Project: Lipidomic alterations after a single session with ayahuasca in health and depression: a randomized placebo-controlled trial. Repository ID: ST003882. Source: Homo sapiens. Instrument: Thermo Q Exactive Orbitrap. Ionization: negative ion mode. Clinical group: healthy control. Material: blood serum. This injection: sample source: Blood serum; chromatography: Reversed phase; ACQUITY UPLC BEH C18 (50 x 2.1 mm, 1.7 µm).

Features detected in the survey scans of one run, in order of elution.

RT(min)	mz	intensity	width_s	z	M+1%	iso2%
8.19	116.9286	2.2e5	13	-	-	-
8.19	101.0608	1.8e5	12	-	-	-
8.19	415.2334	1.7e5	23	-	-	-
8.19	271.1190	1.6e5	29	-	-	-
8.19	358.9464	1.5e5	7	-	-	-
8.19	445.2429	1.3e5	4	-	-	-
8.19	223.0279	1.2e5	6	-	-	-
8.19	112.0016	1.2e5	5	-	-	-
8.19	298.2467	1.2e5	9	-	-	-
8.20	681.5781	1.7e5	14	-	-	-
8.20	586.3339	1.6e5	6	-	-	-
8.20	403.2330	1.6e5	4	-	-	-
8.20	239.1289	1.2e5	5	-	-	-
8.20	448.2911	1.1e5	6	-	-	-
8.22	228.0454	2.0e5	34	-	-	-
8.22	331.1395	1.9e5	25	-	-	-
8.22	140.9720	1.6e5	34	-	-	-
8.22	333.1553	1.3e5	10	-	-	-
8.22	169.0170	1.1e5	6	-	-	-
8.23	845.6106	3.6e5	35	-	-	-
8.23	485.2131	1.5e5	17	-	-	-
8.23	112.9823	1.1e5	10	-	-	-
8.24	217.0136	2.8e5	5	-	-	-
8.24	319.0335	1.9e5	9	-	-	-
8.24	234.1579	1.8e5	9	-	-	-
8.24	209.0043	1.7e5	22	-	-	-
8.24	446.2607	1.7e5	15	-	-	-
8.24	285.2074	1.4e5	9	-	-	-
8.24	408.2865	1.3e5	6	-	-	-
8.25	267.2330	2.6e5	26	-	-	-
8.25	118.9182	1.9e5	19	-	-	-
8.25	213.0153	1.7e5	14	-	-	-
8.25	685.5258	1.6e5	6	-	-	-
8.25	300.2628	1.6e5	26	-	-	-
8.26	466.3373	2.9e5	11	-	-	-
8.26	431.2277	1.5e5	6	-	-	-
8.26	255.9489	1.5e5	12	-	-	-
8.26	475.2539	1.5e5	7	-	-	-
8.26	332.8840	1.4e5	8	-	-	-
8.27	465.0367	4.1e5	11	-	-	-
8.27	548.3139	2.3e5	14	-	-	-
8.27	157.0505	1.7e5	33	-	-	-
8.27	418.9137	1.6e5	13	-	-	-
8.27	257.1031	1.5e5	19	-	-	-
8.27	317.1965	1.4e5	13	-	-	-
8.29	465.4303	4.9e5	22	-	-	-
8.29	387.2032	2.2e5	24	-	-	-
8.29	203.9826	2.2e5	18	-	-	-
8.29	640.2641	2.1e5	4	-	-	-
8.29	215.1289	1.8e5	11	-	-	-
8.29	126.9871	1.7e5	9	-	-	-
8.29	778.5872	1.6e5	23	-	-	-
8.29	174.9925	1.5e5	6	-	-	-
8.29	532.2867	1.4e5	6	-	-	-
8.30	597.2179	3.1e5	33	1	39	-
8.30	351.2206	2.5e5	14	-	-	-
8.30	717.4625	1.9e5	13	-	-	-
8.30	330.8927	1.8e5	4	-	-	-
8.30	387.3293	1.3e5	9	-	-	-
8.31	287.9117	1.1e5	4	-	-	-
8.32	816.5758	3.3e5	45	-	-	-
8.32	411.3483	2.4e5	24	-	-	-
8.32	466.4335	2.2e5	19	-	-	-
8.32	675.5419	2.0e5	9	-	-	-
8.32	597.2551	1.5e5	30	-	-	-
8.32	393.1712	1.4e5	9	-	-	-
8.32	259.1189	1.3e5	26	-	-	-
8.32	312.2987	1.1e5	9	-	-	-
8.34	271.2280	1.9e5	9	-	-	-
8.34	243.1599	1.7e5	5	-	-	-
8.34	664.3210	1.6e5	5	-	-	-
8.34	633.4942	1.5e5	12	-	-	-
8.34	173.1182	1.4e5	12	-	-	-
8.34	299.1499	1.4e5	17	-	-	-
8.35	445.2660	4.3e5	6	-	-	-
8.35	537.4877	2.4e5	24	-	-	-
8.35	412.8958	2.2e5	11	-	-	-
8.35	241.1446	2.0e5	26	-	-	-
8.35	118.9182	1.7e5	9	-	-	-
8.35	364.9852	1.7e5	5	-	-	-
8.35	465.2347	1.7e5	9	-	-	-
8.35	156.0050	1.6e5	6	-	-	-
8.35	375.2028	1.4e5	12	-	-	-
8.36	242.2207	3.6e5	27	-	-	-
8.36	141.0114	3.1e5	9	-	-	-
8.36	487.2095	2.3e5	24	-	-	-
8.36	693.3014	1.9e5	7	-	-	-
8.36	270.2522	1.9e5	41	-	-	-
8.36	118.9695	1.8e5	42	-	-	-
8.36	478.3253	1.8e5	12	-	-	-
8.36	517.2796	1.8e5	8	-	-	-
8.36	466.0484	1.6e5	9	-	-	-
8.36	621.2985	1.6e5	16	-	-	-
8.36	141.0921	1.6e5	9	-	-	-
8.37	762.5850	4.6e5	22	-	-	-
8.37	381.3375	3.4e5	12	-	-	-
8.37	329.1606	2.4e5	10	-	-	-
8.37	358.9456	1.6e5	32	-	-	-
8.38	141.0226	3.7e5	16	-	-	-
8.38	137.0273	3.5e5	4	-	-	-
